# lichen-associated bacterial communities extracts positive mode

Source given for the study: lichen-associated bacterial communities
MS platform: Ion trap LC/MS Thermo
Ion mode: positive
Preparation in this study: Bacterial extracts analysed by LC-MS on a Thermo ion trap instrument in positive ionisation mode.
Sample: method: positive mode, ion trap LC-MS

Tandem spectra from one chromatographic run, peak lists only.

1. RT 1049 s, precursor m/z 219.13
120.06 100
173.47 4
174.08 18
190.91 75
191.93 5
202.23 4
203.00 6

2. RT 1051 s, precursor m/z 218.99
120.07 100
130.71 3
146.24 4
173.91 15
190.88 79
203.05 13
215.12 3

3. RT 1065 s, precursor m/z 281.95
130.21 6
157.03 21
185.09 21
236.10 3
254.00 100
264.07 4

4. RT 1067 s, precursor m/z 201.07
110.85 21
128.77 100
146.76 17
152.70 4
154.10 4
182.96 42

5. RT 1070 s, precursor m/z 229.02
85.20 4
86.00 4
86.97 9
100.28 4
110.78 5
114.99 3
128.17 8
128.80 52
140.71 10
145.12 3
146.80 43
158.03 3
181.99 5
182.92 6
186.78 4
192.92 14
200.09 22
209.99 18
210.93 100
213.98 3
229.08 5

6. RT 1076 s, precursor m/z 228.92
85.98 5
87.10 3
114.12 4
127.98 3
128.82 39
140.94 10
146.78 49
168.89 4
187.05 4
192.80 17
200.01 15
204.46 4
210.02 26
210.91 100
225.62 3
229.09 9

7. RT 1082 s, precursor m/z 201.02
100.76 6
110.95 27
126.97 4
128.22 21
128.83 100
146.76 9
152.89 3
155.71 4
172.82 5
177.11 4
177.83 5
182.94 41

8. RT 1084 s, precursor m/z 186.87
68.96 8
81.20 6
90.23 11
98.84 6
111.91 12
114.87 8
127.17 9
128.72 86
131.84 14
135.81 17
141.54 14
143.20 6
144.88 14
145.67 17
146.76 26
153.92 18
157.92 14
158.98 26
159.82 29
162.54 3
163.65 56
167.96 5
169.07 20
169.92 100
174.49 28
179.16 5
180.87 29
181.57 68
182.64 18
183.42 63
186.65 74

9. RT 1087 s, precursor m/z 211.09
69.94 20
85.97 4
138.07 6
154.98 15
166.14 6
182.99 100
194.14 26

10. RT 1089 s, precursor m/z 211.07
69.99 28
85.87 6
138.01 11
154.97 16
166.05 5
182.34 4
183.03 100
194.08 41

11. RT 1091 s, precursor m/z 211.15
69.94 23
85.94 8
137.99 5
154.93 13
166.04 8
183.01 100
184.04 3
193.98 32
194.87 3

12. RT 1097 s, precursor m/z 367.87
120.93 15
169.69 11
172.46 16
174.15 25
190.14 10
200.24 10
234.89 27
270.15 10
278.62 34
282.93 13
283.88 22
296.07 26
298.52 9
299.93 37
302.69 22
303.85 33
309.12 9
310.27 9
311.20 11
311.86 20
317.33 17
319.08 10
320.10 34
323.09 20
323.83 100
336.03 17
339.32 34
339.95 28
340.71 21
348.75 14
349.47 38
350.18 74
352.62 21
358.98 27
362.49 30
367.76 12

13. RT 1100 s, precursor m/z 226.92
67.87 3
85.96 67
95.95 4
113.54 4
114.19 11
135.93 20
143.00 12
152.79 17
156.23 3
158.75 5
170.71 4
172.12 7
180.82 50
182.03 3
183.40 4
191.02 3
192.21 3
194.85 5
198.98 100
199.88 3
209.02 45
210.11 11
225.18 6
227.12 7

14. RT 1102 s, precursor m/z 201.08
110.87 19
127.04 3
128.78 100
143.83 4
146.84 7
173.03 7
182.92 23

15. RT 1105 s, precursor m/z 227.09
72.13 5
85.91 100
99.96 3
113.99 5
117.10 4
136.00 10
142.98 14
152.94 15
154.15 5
170.90 22
181.03 51
182.08 12
183.02 6
198.17 9
199.02 88
207.55 3
209.04 46
210.07 11
226.98 5

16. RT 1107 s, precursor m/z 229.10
67.84 3
82.60 6
86.02 12
87.81 3
100.20 6
110.99 14
123.11 3
128.80 52
140.46 10
141.09 22
145.84 5
146.75 53
153.88 10
169.45 5
170.85 5
181.94 11
183.11 5
192.95 20
199.87 8
200.83 7
208.70 7
209.88 7
210.83 100

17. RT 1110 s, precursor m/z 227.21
84.28 4
85.99 100
92.15 3
100.01 5
113.83 4
122.36 4
135.87 7
142.99 7
152.39 7
153.04 13
153.91 6
156.94 4
170.86 9
180.32 12
181.01 52
182.08 3
183.34 9
184.82 5
195.03 4
198.40 10
199.03 81
209.10 59
210.14 34
211.15 3
227.02 20

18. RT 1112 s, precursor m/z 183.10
123.18 7
128.41 3
138.13 3
150.94 5
153.89 1
154.85 4
168.97 7
183.11 100

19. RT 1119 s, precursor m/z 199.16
71.94 11
126.00 15
153.91 41
170.98 100

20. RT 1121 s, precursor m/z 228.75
82.85 6
85.97 88
86.99 4
87.96 53
115.19 10
116.06 9
128.84 41
130.00 29
141.07 7
146.02 12
146.95 9
154.01 40
155.01 7
156.91 4
158.12 12
169.66 4
171.27 83
172.24 18
180.87 5
182.08 34
182.90 44
186.86 4
193.08 5
196.09 8
200.05 54
201.09 34
204.44 13
210.20 27
211.08 100
213.08 11
221.57 31
222.53 7
229.06 25

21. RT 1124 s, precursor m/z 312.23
169.21 5
184.71 7
194.19 3
195.94 4
214.92 3
253.30 3
257.03 3
259.78 3
267.06 16
277.94 4
280.30 5
281.94 5
283.26 18
284.12 34
284.91 80
285.81 8
286.50 4
288.86 100
292.92 8
294.08 7
295.27 5
299.72 4
300.64 14
307.24 12
307.91 28
308.64 13
309.72 7
311.98 68

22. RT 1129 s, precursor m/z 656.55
388.83 25
418.36 23
425.29 42
434.60 40
492.45 11
503.46 35
504.14 60
520.42 53
525.85 33
537.41 15
547.76 24
552.16 19
553.23 37
570.76 17
594.76 38
598.03 88
605.21 36
607.19 23
610.07 46
612.20 60
613.07 100
628.41 25
636.15 25
637.25 4
638.46 14
639.60 7
656.30 38

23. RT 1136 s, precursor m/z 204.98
94.06 5
119.85 3
133.97 6
135.30 4
136.08 100
137.05 12
148.08 71
149.03 15
163.08 10
176.16 4
177.07 18
205.04 6

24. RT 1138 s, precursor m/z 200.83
87.86 4
100.82 4
110.81 24
128.02 14
128.81 100
146.77 17
152.88 4
158.96 14
173.00 4
176.53 13
177.64 7
182.18 6
182.99 29

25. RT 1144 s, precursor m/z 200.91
110.91 17
125.86 5
128.04 6
128.78 100
146.73 15
158.97 4
165.03 6
173.11 3
176.50 3
182.92 46

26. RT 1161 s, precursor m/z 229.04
68.77 8
81.89 3
86.01 21
87.14 7
105.31 4
110.78 9
112.99 4
121.05 3
128.48 37
140.76 9
143.13 6
146.71 29
152.51 3
159.06 11
170.89 13
172.00 4
181.84 16
183.13 4
185.05 5
187.23 13
192.88 9
199.79 33
200.39 5
201.29 5
210.01 12
210.99 100
212.18 10
214.42 7
227.05 6
229.26 9

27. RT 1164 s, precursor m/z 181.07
69.89 5
82.44 4
86.07 8
96.19 4
124.42 7
125.14 4
134.40 4
136.06 7
136.97 4
153.00 88
154.01 100
155.06 12
162.14 10
163.86 8
170.95 3

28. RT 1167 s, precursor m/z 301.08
90.71 4
140.14 4
152.00 9
154.66 3
162.16 3
173.18 6
188.72 4
198.82 5
200.95 21
205.47 5
215.67 8
228.24 10
229.19 11
232.75 7
241.16 12
241.91 7
242.75 4
244.97 10
246.13 4
255.98 5
258.42 9
261.35 7
266.02 3
267.76 4
272.95 15
282.08 100
283.08 33
284.88 8
285.77 14
291.05 5
298.64 8
300.80 30

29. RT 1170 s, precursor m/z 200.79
100.82 7
110.88 11
128.78 100
143.09 3
146.77 19
152.80 3
157.91 4
158.80 10
171.63 3
174.99 3
176.88 13
182.83 26
187.46 3

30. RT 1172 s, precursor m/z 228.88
83.10 8
85.98 7
86.98 5
100.27 5
111.08 4
112.96 10
114.11 3
128.81 54
136.29 10
140.98 12
146.19 10
146.81 49
153.96 8
166.97 8
169.91 4
181.99 11
184.18 9
186.97 8
192.83 16
200.07 22
201.15 7
210.07 40
211.01 100
216.70 3
226.22 3
227.34 5

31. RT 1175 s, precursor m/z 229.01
70.92 8
83.04 7
85.99 9
87.14 8
100.88 4
102.82 4
110.11 4
110.87 11
112.82 16
114.38 3
128.83 81
140.93 17
144.07 3
146.82 60
154.99 8
170.11 5
182.06 9
182.85 4
187.69 6
192.48 5
193.13 20
195.99 3
199.17 8
200.11 35
201.26 4
210.13 58
210.91 100
214.04 5
219.58 6
229.06 16

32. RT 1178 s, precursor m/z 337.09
126.49 11
136.26 22
138.07 7
156.95 5
178.26 3
195.76 22
200.95 4
203.91 90
205.10 17
207.81 13
209.12 16
209.91 9
212.42 16
217.05 4
224.20 32
227.88 3
235.71 9
246.77 11
248.22 3
252.99 10
261.86 30
262.80 40
267.76 14
276.13 23
278.77 4
282.95 19
292.75 9
300.93 6
308.85 11
318.11 26
319.00 52
320.03 17
326.37 5
337.12 100

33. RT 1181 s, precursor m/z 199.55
71.42 28
72.27 27
74.07 17
96.97 13
99.84 13
110.95 27
112.24 13
113.93 13
120.92 16
129.05 34
134.50 42
143.17 45
144.13 27
145.13 48
153.01 24
153.87 40
157.95 90
158.95 22
162.93 28
164.03 8
169.20 6
170.79 69
172.19 26
173.16 13
175.46 88
176.59 23
180.86 42
182.09 67
191.58 28
193.83 6
199.92 100

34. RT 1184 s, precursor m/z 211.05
69.90 17
85.89 24
126.95 4
138.22 5
155.00 14
165.97 6
183.06 100
193.09 4
194.10 21

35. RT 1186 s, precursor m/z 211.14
70.00 18
85.38 5
85.98 25
98.43 3
120.42 4
138.08 6
154.00 4
155.03 23
166.17 6
166.96 5
182.43 4
183.05 100
193.04 3
194.15 22
210.88 4

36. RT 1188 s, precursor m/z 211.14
69.91 39
85.97 40
126.82 3
138.05 10
153.75 6
154.77 14
165.89 5
167.13 5
182.23 4
183.05 100
193.26 8
194.22 28

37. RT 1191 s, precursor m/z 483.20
177.93 44
224.98 3
227.00 75
237.05 3
260.90 5
276.01 10
277.01 6
277.64 3
290.10 17
295.78 2
321.18 20
337.26 6
348.06 17
351.07 5
354.18 65
355.17 6
367.26 34
368.34 15
382.15 36
382.94 7
383.75 12
388.47 9
390.23 4
408.43 11
409.93 3
417.49 7
451.13 9
453.13 15
457.60 3
465.07 30
483.07 100

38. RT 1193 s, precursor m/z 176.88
130.55 7
132.05 4
134.90 6
149.00 20
158.09 6
158.90 100
165.24 7
176.80 52

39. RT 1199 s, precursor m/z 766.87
342.12 89
475.62 79
521.00 14
556.22 5
568.89 19
583.92 81
607.46 77
630.50 70
648.37 22
649.06 79
699.00 34
700.82 14
711.47 19
713.88 10
719.86 77
720.97 21
723.12 41
731.06 36
748.65 100
758.60 23

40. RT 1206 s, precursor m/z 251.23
79.13 5
113.53 31
126.01 10
130.32 9
131.20 13
131.96 20
134.97 19
139.68 6
148.00 6
154.82 21
157.99 7
159.67 23
166.99 6
169.45 6
178.39 15
182.02 11
182.89 8
195.07 31
197.16 6
199.37 26
207.84 12
219.05 10
222.29 58
223.20 66
224.15 14
226.65 24
228.03 5
231.88 14
232.53 8
233.24 100
233.88 21
236.48 6
245.94 6
247.64 38
249.03 30
251.18 52
